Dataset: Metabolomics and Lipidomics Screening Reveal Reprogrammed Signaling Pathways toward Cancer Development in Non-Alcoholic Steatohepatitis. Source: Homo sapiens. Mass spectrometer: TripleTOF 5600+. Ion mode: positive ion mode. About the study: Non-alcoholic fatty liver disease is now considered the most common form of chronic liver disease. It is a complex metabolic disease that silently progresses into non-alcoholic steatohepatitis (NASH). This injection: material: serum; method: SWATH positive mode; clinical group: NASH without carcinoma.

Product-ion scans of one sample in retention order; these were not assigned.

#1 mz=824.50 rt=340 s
    [241.9942,100]
    [803.3926,40]
    [226.0248,40]
    [815.8633,35]
    [487.0088,30]
    [584.1630,25]
    [810.6942,25]
    [473.0118,24]
    [815.3773,24]
    [820.1426,24]
    [805.9304,24]
    [600.1368,23]
    [243.9929,22]
    [637.1011,22]
    [804.9545,22]
    [802.9679,19]
    [812.8327,19]
    [809.9586,19]

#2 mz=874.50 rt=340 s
    [241.9991,100]
    [226.0233,76]
    [584.1918,75]
    [656.9220,53]
    [242.9975,48]
    [872.9683,41]
    [870.9417,41]
    [859.4189,40]
    [856.3581,40]
    [852.9479,40]
    [772.2899,38]
    [487.0088,38]
    [700.0915,36]
    [646.9233,35]
    [872.4218,31]
    [869.9293,30]
    [867.7231,30]
    [868.3721,30]

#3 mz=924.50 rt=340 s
    [242.0009,100]
    [902.8954,52]
    [921.1076,37]
    [905.4602,37]
    [584.1644,32]
    [906.2676,32]
    [905.1585,31]
    [904.8144,31]
    [922.2976,26]
    [909.2590,26]
    [908.7041,24]
    [487.0213,21]
    [919.4435,21]
    [904.3812,21]
    [903.2604,21]
    [775.9676,19]
    [707.9077,19]
    [585.1684,17]

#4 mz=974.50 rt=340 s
    [241.9991,100]
    [966.0569,48]
    [959.8750,44]
    [971.7407,37]
    [958.4302,33]
    [956.9808,31]
    [226.0234,28]
    [955.4683,28]
    [112.8993,20]
    [204.0428,20]
    [963.3945,18]
    [652.0596,18]
    [363.0025,18]
    [786.9871,15]
    [970.9781,15]
    [969.2708,15]
    [969.4730,15]
    [966.4828,15]

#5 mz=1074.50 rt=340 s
    [241.9981,100]
    [1058.9928,58]
    [1067.3549,54]
    [1052.2114,38]
    [243.9986,33]
    [1066.8660,31]
    [1061.0435,31]
    [1056.8983,31]
    [943.3109,29]
    [873.9868,28]
    [243.0107,28]
    [751.9938,26]
    [226.0209,25]
    [219.0287,24]
    [1070.2338,23]
    [1070.7302,23]
    [1066.0127,23]
    [1063.1559,23]

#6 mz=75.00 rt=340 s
    [59.0478,100]
    [61.0281,17]
    [53.0011,13]
    [65.0365,7]
    [51.0221,5]
    [69.0435,5]
    [56.0507,4]
    [60.0442,4]
    [55.0527,4]
    [58.0288,4]
    [58.0657,4]
    [53.0364,3]
    [70.0658,3]
    [57.0532,2]

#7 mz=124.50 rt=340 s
    [120.0802,100]
    [103.0528,74]
    [77.0379,56]
    [91.0533,33]
    [118.0855,31]
    [59.0480,17]
    [121.0839,16]
    [51.0222,15]
    [93.0669,12]
    [53.0383,10]
    [65.0377,9]
    [79.0537,9]
    [58.0649,8]
    [59.0697,8]
    [104.0556,8]
    [119.0753,7]
    [92.0559,7]
    [70.0646,6]

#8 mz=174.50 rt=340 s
    [120.0801,100]
    [103.0543,26]
    [121.0831,22]
    [166.0859,15]
    [77.0392,8]
    [160.0762,7]
    [131.0481,6]
    [91.0557,6]
    [93.0699,6]
    [104.0579,5]
    [79.0547,5]
    [107.0490,4]
    [118.0640,3]
    [149.0593,3]
    [167.0899,3]
    [70.0659,3]
    [119.0719,2]
    [162.1065,2]

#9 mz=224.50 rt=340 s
    [120.0801,100]
    [205.1594,91]
    [210.0508,75]
    [149.0244,57]
    [166.0852,48]
    [127.0503,42]
    [159.0683,31]
    [192.0670,28]
    [207.0309,27]
    [203.0546,27]
    [203.1430,27]
    [146.0609,26]
    [219.1739,26]
    [208.1317,26]
    [220.1811,23]
    [177.0547,23]
    [130.0714,23]
    [165.0568,23]

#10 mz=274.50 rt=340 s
    [149.0227,100]
    [258.1110,22]
    [263.1066,13]
    [150.0255,10]
    [104.1077,8]
    [205.0874,8]
    [210.0502,7]
    [226.0266,7]
    [124.9984,6]
    [184.0732,5]
    [166.0847,5]
    [145.0490,5]
    [265.0891,4]
    [121.0274,4]
    [192.1020,4]
    [221.0190,4]
    [120.0818,4]
    [57.0696,4]

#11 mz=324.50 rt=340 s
    [166.0852,100]
    [120.0793,71]
    [310.1277,52]
    [292.1150,22]
    [302.2030,20]
    [160.0742,20]
    [311.1261,15]
    [264.1199,13]
    [167.0883,12]
    [132.0780,11]
    [121.0826,9]
    [130.0830,7]
    [147.1131,6]
    [127.0383,5]
    [301.1412,5]
    [312.1294,5]
    [182.0793,4]
    [161.0779,4]

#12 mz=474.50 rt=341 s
    [445.1176,100]
    [341.0164,100]
    [226.0240,60]
    [429.0840,57]
    [342.0202,43]
    [446.1231,42]
    [210.0512,41]
    [207.0297,37]
    [430.0919,37]
    [241.9956,33]
    [221.0835,32]
    [447.1138,32]
    [281.0500,31]
    [369.1187,30]
    [431.0851,26]
    [147.0665,25]
    [461.1587,24]
    [295.0961,23]
